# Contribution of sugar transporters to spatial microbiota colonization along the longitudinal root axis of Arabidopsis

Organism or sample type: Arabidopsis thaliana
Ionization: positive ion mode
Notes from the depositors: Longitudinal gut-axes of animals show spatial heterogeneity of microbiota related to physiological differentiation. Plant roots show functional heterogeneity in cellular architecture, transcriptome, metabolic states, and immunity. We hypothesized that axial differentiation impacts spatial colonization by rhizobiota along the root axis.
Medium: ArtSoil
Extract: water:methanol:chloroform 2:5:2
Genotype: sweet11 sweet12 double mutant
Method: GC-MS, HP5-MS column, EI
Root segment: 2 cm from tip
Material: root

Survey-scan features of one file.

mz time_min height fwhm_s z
70.0 15.94 1.9e3 7 -
86.0 15.94 1.7e3 3 -
216.0 15.94 1.5e3 3 -
117.0 15.94 6.4e3 3 -
102.0 15.94 2.4e3 3 -
146.1 15.94 2.2e3 3 -
175.0 15.94 2.0e3 3 -
285.0 15.94 1.5e3 3 -
72.0 15.95 4.0e3 3 -
215.0 15.95 1.5e3 4 -
357.0 15.95 1.4e3 2 -
186.0 16.00 4.1e3 2 -
228.0 16.00 1.7e3 2 -
129.0 16.00 1.0e4 2 -
227.0 16.00 5.0e3 2 -
130.0 16.00 3.9e3 3 -
232.1 16.00 2.6e3 2 -
233.0 16.00 2.5e3 3 -
213.0 16.00 2.5e3 2 -
158.0 16.00 2.3e3 2 -
84.0 16.00 2.1e3 3 -
128.0 16.00 2.1e3 2 -
184.0 16.00 1.4e3 1 -
170.0 16.00 1.4e3 3 -
257.1 16.00 3.4e3 2 -
202.0 16.00 3.4e3 2 -
203.0 16.00 1.6e3 3 -
185.0 16.00 1.5e3 2 -
83.0 16.01 1.6e3 3 -
199.0 16.01 1.3e3 2 -
97.0 16.01 1.9e3 3 -
66.9 16.01 1.4e3 18 -
71.1 16.01 4.4e3 2 -
99.0 16.01 2.9e3 3 -
85.1 16.02 4.2e3 2 -
113.1 16.02 1.7e3 2 -
95.0 16.02 1.6e3 2 -
187.0 16.02 2.8e3 3 -
67.0 16.02 1.6e3 1 -
141.0 16.02 1.3e3 3 -
